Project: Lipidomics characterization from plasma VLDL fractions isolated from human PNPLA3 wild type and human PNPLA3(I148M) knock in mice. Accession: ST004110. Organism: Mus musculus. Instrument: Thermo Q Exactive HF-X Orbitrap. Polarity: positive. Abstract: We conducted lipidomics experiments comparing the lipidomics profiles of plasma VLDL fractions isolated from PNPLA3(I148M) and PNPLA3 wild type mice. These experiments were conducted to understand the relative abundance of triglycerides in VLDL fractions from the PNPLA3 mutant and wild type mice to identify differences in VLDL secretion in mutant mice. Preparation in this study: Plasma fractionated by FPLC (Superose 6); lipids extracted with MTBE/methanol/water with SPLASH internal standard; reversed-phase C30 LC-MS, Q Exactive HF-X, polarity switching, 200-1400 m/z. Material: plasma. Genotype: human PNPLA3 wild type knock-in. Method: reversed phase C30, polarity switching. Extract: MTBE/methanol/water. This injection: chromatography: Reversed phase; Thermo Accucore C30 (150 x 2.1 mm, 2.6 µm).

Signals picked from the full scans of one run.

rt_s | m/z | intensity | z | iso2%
1422 | 676.6618 | 2.8e5 | - | -
1422 | 248.1868 | 2.6e5 | - | -
1423 | 1124.1401 | 5.2e5 | - | -
1423 | 817.8183 | 3.8e5 | - | -
1423 | 214.2165 | 3.5e5 | - | -
1423 | 881.9465 | 3.0e5 | - | -
1423 | 257.1607 | 2.8e5 | - | -
1423 | 407.3348 | 2.4e5 | - | -
1424 | 785.6888 | 8.4e5 | - | -
1424 | 1013.0193 | 5.5e5 | - | -
1424 | 925.9765 | 3.1e5 | - | -
1424 | 1085.0770 | 3.0e5 | - | -
1425 | 921.9038 | 7.1e5 | - | -
1425 | 936.8942 | 5.2e5 | 1 | -
1425 | 337.1044 | 5.0e5 | - | -
1425 | 860.7652 | 3.1e5 | - | -
1425 | 248.1241 | 2.8e5 | - | -
1425 | 685.6956 | 2.8e5 | - | -
1425 | 762.7587 | 2.7e5 | - | -
1426 | 369.3512 | 5.3e5 | - | -
1426 | 743.6775 | 4.5e5 | - | -
1426 | 1023.0421 | 3.2e5 | - | -
1426 | 202.1380 | 2.6e5 | - | -
1426 | 1152.1704 | 2.6e5 | - | -
1427 | 364.3420 | 3.5e5 | - | -
1427 | 927.9226 | 3.3e5 | - | -
1427 | 610.5955 | 3.1e5 | - | -
1427 | 681.4842 | 3.0e5 | - | -
1427 | 967.0437 | 3.0e5 | - | -
1428 | 920.9000 | 1.2e6 | - | -
1428 | 295.2491 | 2.7e5 | - | -
1428 | 829.7999 | 2.2e5 | - | -
1428 | 289.1620 | 3.6e5 | - | -
1428 | 210.1600 | 3.2e5 | - | -
1428 | 235.1550 | 2.7e5 | - | -
1428 | 706.6972 | 2.7e5 | - | -
1429 | 244.1655 | 4.4e5 | - | -
1429 | 1128.1243 | 4.2e5 | - | -
1429 | 341.1112 | 2.8e5 | - | -
1429 | 282.1174 | 2.7e5 | - | -
1429 | 307.2489 | 2.5e5 | - | -
1430 | 760.7558 | 4.2e5 | - | -
1430 | 248.1868 | 3.0e5 | - | -
1431 | 681.5946 | 3.7e5 | - | -
1431 | 272.9697 | 3.1e5 | - | -
1432 | 309.2277 | 3.4e5 | - | -
1432 | 1211.2181 | 3.1e5 | - | -
1432 | 388.2539 | 2.5e5 | - | -
1433 | 995.0746 | 3.3e5 | - | -
1433 | 746.7581 | 2.9e5 | - | -
1433 | 648.6297 | 2.5e5 | - | -
1433 | 301.1261 | 2.3e5 | - | -
1434 | 984.9878 | 3.7e5 | - | -
1434 | 645.6303 | 3.2e5 | - | -
1434 | 594.5711 | 2.4e5 | - | -
1434 | 255.1061 | 1.0e6 | - | -
1434 | 311.1442 | 3.3e5 | - | -
1434 | 734.7284 | 2.5e5 | - | -
1435 | 787.6897 | 4.4e5 | - | -
1435 | 421.3517 | 4.3e5 | - | -
1435 | 1072.9430 | 2.6e5 | - | -
1436 | 937.0071 | 1.2e6 | - | -
1436 | 279.1063 | 5.7e5 | - | -
1436 | 769.6925 | 5.6e5 | - | -
1436 | 260.1352 | 3.7e5 | - | -
1436 | 778.7835 | 3.6e5 | - | -
1436 | 556.4423 | 3.3e5 | - | -
1436 | 1054.0932 | 3.2e5 | - | -
1436 | 956.9565 | 3.0e5 | - | -
1436 | 213.0867 | 2.9e5 | - | -
1436 | 1000.9843 | 2.9e5 | - | -
1436 | 772.6753 | 2.5e5 | - | -
1436 | 219.0857 | 2.3e5 | - | -
1436 | 1051.1372 | 2.3e5 | - | -
1437 | 939.0126 | 3.1e5 | - | -
1437 | 354.3365 | 2.9e5 | - | -
1438 | 438.2275 | 3.4e5 | - | -
1438 | 1295.9983 | 2.8e5 | - | -
1438 | 1023.0419 | 2.8e5 | - | -
1438 | 263.1489 | 2.6e5 | - | -
1438 | 244.1403 | 2.6e5 | - | -
1439 | 993.0710 | 1.1e6 | - | -
1439 | 295.1876 | 3.4e5 | - | -
1439 | 954.0073 | 3.4e5 | - | -
1439 | 231.1351 | 3.3e5 | - | -
1439 | 969.8878 | 3.1e5 | - | -
1439 | 1036.0811 | 3.0e5 | - | -
1439 | 294.1547 | 2.9e5 | - | -
1439 | 400.3211 | 2.7e5 | - | -
1439 | 714.6592 | 2.6e5 | - | -
1439 | 240.1081 | 2.5e5 | - | -
1440 | 214.2165 | 4.1e5 | - | -
1440 | 791.6897 | 3.9e5 | - | -
1440 | 249.1707 | 3.5e5 | - | -
1440 | 425.3665 | 3.5e5 | - | -
1440 | 215.1755 | 2.9e5 | - | -
1440 | 341.1115 | 2.8e5 | - | -
1440 | 307.2490 | 2.8e5 | - | -
1440 | 295.2127 | 2.2e5 | - | -
1441 | 325.1611 | 3.4e5 | - | -
